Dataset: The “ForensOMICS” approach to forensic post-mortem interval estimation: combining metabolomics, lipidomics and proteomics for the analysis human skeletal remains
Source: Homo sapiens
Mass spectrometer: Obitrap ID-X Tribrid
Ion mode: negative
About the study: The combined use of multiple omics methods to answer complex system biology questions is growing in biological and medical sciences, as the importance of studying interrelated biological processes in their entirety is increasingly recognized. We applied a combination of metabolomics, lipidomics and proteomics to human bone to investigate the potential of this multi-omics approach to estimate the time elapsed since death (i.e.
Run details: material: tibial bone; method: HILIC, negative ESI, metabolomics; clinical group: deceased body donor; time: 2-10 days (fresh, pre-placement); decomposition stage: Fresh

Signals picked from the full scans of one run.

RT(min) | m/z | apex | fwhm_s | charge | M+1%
2.90 | 541.372 | 5.2e4 | 11 | - | -
2.90 | 749.518 | 4.7e4 | 11 | - | -
2.90 | 629.421 | 4.2e4 | 9 | - | -
2.90 | 562.357 | 3.8e4 | 5 | - | -
2.90 | 687.427 | 3.6e4 | 8 | - | -
2.90 | 505.336 | 3.6e4 | 5 | - | -
2.91 | 521.325 | 6.9e4 | 7 | - | -
2.91 | 715.454 | 6.3e4 | 13 | - | -
2.91 | 496.338 | 6.1e4 | 5 | - | -
2.91 | 698.448 | 5.9e4 | 17 | - | -
2.91 | 688.389 | 5.6e4 | 14 | - | -
2.91 | 362.263 | 4.5e4 | 4 | - | -
2.91 | 740.458 | 4.1e4 | 5 | - | -
2.91 | 671.430 | 4.1e4 | 13 | - | -
2.91 | 719.474 | 4.1e4 | 8 | - | -
2.92 | 370.294 | 2.0e5 | 5 | 1 | 36
2.92 | 700.464 | 2.0e5 | 8 | - | -
2.92 | 360.266 | 1.3e5 | 5 | - | -
2.92 | 731.439 | 9.9e4 | 13 | - | -
2.92 | 742.474 | 9.5e4 | 6 | - | -
2.92 | 777.549 | 7.5e4 | 17 | 1 | 51
2.92 | 571.383 | 7.0e4 | 6 | - | -
2.92 | 361.269 | 6.2e4 | 5 | - | -
2.92 | 438.287 | 6.1e4 | 12 | - | -
2.92 | 469.127 | 6.1e4 | 16 | - | -
2.92 | 561.301 | 6.0e4 | 7 | - | -
2.92 | 649.370 | 4.8e4 | 13 | - | -
2.92 | 758.468 | 4.6e4 | 6 | - | -
2.92 | 567.086 | 4.2e4 | 14 | - | -
2.92 | 784.563 | 3.9e4 | 11 | - | -
2.92 | 877.561 | 3.7e4 | 9 | - | -
2.92 | 893.632 | 3.6e4 | 9 | - | -
2.93 | 728.496 | 2.0e5 | 10 | - | -
2.93 | 880.585 | 1.4e5 | 11 | 1 | 61
2.93 | 724.463 | 6.1e4 | 16 | - | -
2.93 | 477.357 | 4.6e4 | 5 | - | -
2.94 | 726.480 | 1.3e5 | 10 | - | -
2.94 | 799.464 | 8.2e4 | 5 | 1 | 59
2.94 | 767.564 | 7.7e4 | 26 | - | -
2.94 | 576.373 | 6.1e4 | 8 | - | -
2.94 | 835.165 | 5.0e4 | 7 | - | -
2.94 | 549.354 | 4.0e4 | 9 | - | -
2.95 | 416.282 | 1.0e5 | 26 | - | -
2.95 | 797.448 | 4.9e4 | 7 | 1 | 62
2.95 | 836.166 | 4.4e4 | 3 | 1 | 70
2.95 | 374.905 | 3.9e4 | 26 | - | -
2.95 | 682.494 | 3.7e4 | 5 | - | -
2.96 | 577.445 | 1.3e5 | 6 | 1 | 35
2.96 | 473.304 | 9.4e4 | 11 | - | -
2.96 | 659.154 | 8.9e4 | 5 | - | -
2.96 | 825.479 | 6.9e4 | 6 | 1 | 69
2.96 | 403.263 | 4.3e4 | 8 | - | -
2.97 | 387.201 | 4.3e4 | 6 | - | -
2.98 | 387.095 | 4.6e4 | 6 | - | -
3.00 | 645.128 | 1.2e5 | 5 | 1 | 61
3.00 | 552.365 | 8.3e4 | 6 | 1 | 36
3.00 | 672.147 | 6.6e4 | 5 | 1 | 55
3.00 | 823.463 | 3.6e4 | 10 | - | -
3.00 | 411.321 | 3.6e4 | 5 | - | -
3.01 | 575.370 | 3.6e4 | 12 | - | -
3.02 | 585.398 | 1.1e5 | 12 | 1 | 38
3.03 | 537.378 | 1.4e5 | 7 | 1 | 30
3.04 | 737.518 | 7.1e4 | 26 | - | -
3.04 | 832.530 | 4.0e4 | 6 | 1 | 74
3.04 | 583.382 | 4.0e4 | 12 | - | -
3.05 | 582.375 | 4.4e4 | 6 | - | -
3.07 | 532.300 | 7.4e4 | 6 | - | -
3.07 | 553.408 | 4.3e4 | 6 | - | -
3.08 | 834.546 | 1.6e5 | 10 | 1 | 53
3.08 | 832.599 | 7.8e4 | 46 | - | -
3.08 | 763.533 | 6.7e4 | 12 | 1 | 56
3.08 | 635.408 | 4.7e4 | 5 | 1 | 57
3.08 | 768.568 | 4.3e4 | 10 | - | -
3.08 | 861.566 | 4.2e4 | 17 | - | -
3.08 | 693.545 | 4.0e4 | 5 | - | -
3.08 | 366.086 | 3.7e4 | 28 | - | -
3.09 | 391.260 | 1.1e5 | 10 | 1 | 23
3.09 | 609.398 | 4.5e4 | 7 | 1 | 54
3.09 | 367.085 | 3.6e4 | 18 | - | -
3.10 | 368.290 | 9.6e4 | 7 | - | -
3.11 | 622.367 | 4.1e4 | 7 | - | -
3.12 | 401.289 | 1.5e5 | 6 | 1 | 20
3.12 | 805.173 | 1.0e5 | 5 | - | -
3.12 | 806.174 | 8.6e4 | 5 | 1 | 77
3.12 | 719.562 | 6.0e4 | 5 | 1 | 70
3.12 | 865.637 | 4.2e4 | 10 | 1 | 69
3.12 | 655.419 | 6.7e4 | 4 | 1 | 46
3.12 | 860.561 | 4.3e4 | 13 | - | -
3.12 | 650.865 | 3.6e4 | 21 | - | -
3.13 | 818.583 | 7.2e4 | 13 | - | -
3.13 | 452.372 | 6.2e4 | 6 | 1 | 33
3.13 | 967.566 | 4.2e4 | 6 | 1 | 67
3.13 | 517.372 | 3.6e4 | 5 | - | -
3.14 | 465.339 | 1.5e5 | 9 | 1 | 29
3.14 | 881.170 | 1.2e5 | 5 | 1 | 86
3.14 | 789.549 | 9.7e4 | 20 | 1 | 41
3.14 | 530.368 | 6.9e4 | 25 | 1 | 48
3.14 | 977.595 | 6.3e4 | 6 | - | -
3.14 | 829.580 | 5.8e4 | 21 | - | -
3.14 | 719.507 | 5.5e4 | 20 | - | -
3.14 | 493.334 | 4.3e4 | 5 | - | -
3.14 | 995.147 | 4.2e4 | 3 | 1 | 78
3.14 | 535.383 | 3.5e4 | 20 | - | -
3.15 | 697.408 | 3.9e4 | 21 | 1 | 51
3.17 | 385.294 | 8.7e4 | 6 | 1 | 28
3.17 | 466.328 | 5.5e4 | 5 | 1 | 38
3.17 | 533.363 | 4.2e4 | 10 | - | -
3.18 | 543.388 | 6.7e4 | 6 | - | -
3.18 | 730.327 | 5.3e4 | 22 | 1 | 60
3.18 | 726.385 | 4.3e4 | 25 | - | -
3.18 | 573.362 | 3.8e4 | 5 | - | -
3.20 | 997.714 | 4.7e4 | 8 | - | -
3.20 | 355.320 | 3.8e4 | 10 | - | -
3.21 | 831.596 | 1.4e5 | 46 | - | -
3.21 | 537.320 | 8.9e4 | 8 | - | -
3.21 | 781.579 | 7.6e4 | 18 | - | -
3.21 | 772.374 | 7.2e4 | 24 | 1 | 76
3.24 | 412.121 | 5.6e4 | 21 | - | -
3.24 | 858.613 | 5.4e4 | 10 | - | -
3.25 | 582.878 | 5.6e4 | 23 | - | -
3.26 | 635.302 | 6.3e4 | 6 | 1 | 58
3.26 | 538.319 | 4.7e4 | 10 | 1 | 33
3.27 | 521.325 | 1.5e5 | 9 | 1 | 46
3.27 | 517.298 | 3.9e4 | 21 | - | -
3.27 | 830.583 | 3.7e4 | 14 | - | -
3.28 | 559.344 | 9.9e4 | 22 | - | -
3.28 | 510.879 | 3.9e4 | 27 | - | -
3.28 | 605.334 | 3.6e4 | 7 | - | -
3.29 | 445.258 | 9.1e4 | 23 | - | -
3.29 | 523.362 | 8.2e4 | 12 | 1 | 34
3.29 | 491.248 | 3.6e4 | 13 | - | -
3.30 | 593.476 | 1.1e5 | 12 | - | -
3.30 | 857.610 | 8.2e4 | 20 | - | -
3.31 | 799.464 | 4.2e4 | 4 | - | -
3.32 | 795.595 | 1.7e5 | 32 | 1 | 56
3.32 | 801.479 | 1.6e5 | 5 | 1 | 56
3.32 | 369.084 | 5.8e4 | 46 | - | -
3.32 | 815.564 | 5.2e4 | 14 | - | -
3.32 | 752.531 | 4.8e4 | 3 | - | -
3.32 | 677.431 | 4.1e4 | 5 | - | -
3.32 | 825.479 | 3.7e4 | 6 | - | -
3.33 | 564.388 | 6.0e4 | 3 | - | -
3.33 | 724.462 | 5.9e4 | 10 | - | -
3.33 | 674.446 | 3.9e4 | 9 | - | -
3.34 | 807.596 | 1.9e5 | 29 | 1 | 53
3.34 | 707.507 | 9.5e4 | 20 | - | -
3.34 | 675.387 | 9.0e4 | 17 | - | -
3.34 | 700.463 | 7.3e4 | 5 | - | -
3.34 | 618.351 | 5.6e4 | 12 | - | -
3.34 | 561.300 | 5.6e4 | 10 | - | -
3.34 | 594.480 | 5.0e4 | 12 | - | -
3.34 | 693.464 | 4.6e4 | 5 | - | -
3.34 | 849.198 | 4.6e4 | 7 | - | -
3.34 | 855.580 | 4.0e4 | 10 | - | -
3.34 | 572.341 | 3.7e4 | 12 | - | -
3.34 | 456.342 | 3.5e4 | 5 | - | -
3.34 | 879.577 | 3.5e4 | 15 | - | -
3.34 | 765.549 | 1.1e5 | 15 | - | -
3.34 | 720.487 | 7.8e4 | 8 | 1 | 65
3.34 | 716.456 | 5.0e4 | 10 | - | -
3.34 | 871.611 | 5.0e4 | 9 | 1 | 56
3.34 | 438.287 | 5.0e4 | 9 | - | -
3.34 | 740.602 | 4.9e4 | 7 | - | -
3.34 | 850.200 | 4.6e4 | 4 | - | -
3.34 | 995.697 | 4.5e4 | 11 | 1 | 70
3.34 | 440.355 | 4.2e4 | 6 | - | -
3.34 | 730.572 | 4.1e4 | 5 | - | -
3.34 | 987.674 | 3.9e4 | 9 | - | -
3.34 | 695.470 | 3.6e4 | 9 | - | -
3.34 | 741.471 | 3.6e4 | 4 | - | -
3.35 | 526.865 | 7.6e4 | 11 | - | -
3.35 | 1019.697 | 4.9e4 | 16 | 1 | 63
3.35 | 893.632 | 4.2e4 | 10 | - | -
3.36 | 468.313 | 1.6e5 | 3 | 1 | 32
3.36 | 723.538 | 1.4e5 | 21 | - | -
3.36 | 397.087 | 8.5e4 | 7 | - | -
3.36 | 710.488 | 8.3e4 | 10 | - | -
3.36 | 681.454 | 7.9e4 | 8 | - | -
3.36 | 772.483 | 7.7e4 | 12 | 1 | 73
3.36 | 963.673 | 7.3e4 | 16 | - | -
3.36 | 527.288 | 7.0e4 | 10 | 1 | 36
3.36 | 422.111 | 6.4e4 | 9 | - | -
3.36 | 926.772 | 6.2e4 | 4 | - | -
3.36 | 589.515 | 5.8e4 | 6 | - | -
3.36 | 782.580 | 5.2e4 | 6 | - | -
3.36 | 513.298 | 5.0e4 | 5 | - | -
3.36 | 666.454 | 4.9e4 | 4 | - | -
3.36 | 751.496 | 4.6e4 | 9 | - | -
3.36 | 582.400 | 4.5e4 | 7 | - | -
3.36 | 987.615 | 4.2e4 | 4 | 1 | 60
3.36 | 869.594 | 4.1e4 | 10 | - | -
3.36 | 839.583 | 3.9e4 | 23 | - | -
3.36 | 939.526 | 3.6e4 | 4 | - | -
3.36 | 834.577 | 3.6e4 | 9 | - | -
3.36 | 753.156 | 3.5e4 | 9 | - | -
3.37 | 729.623 | 1.7e5 | 4 | 1 | 50
3.37 | 381.193 | 1.5e5 | 7 | - | -
3.37 | 592.295 | 1.5e5 | 7 | 1 | 45
3.37 | 431.191 | 7.6e4 | 8 | - | -
3.37 | 643.532 | 6.4e4 | 3 | - | -
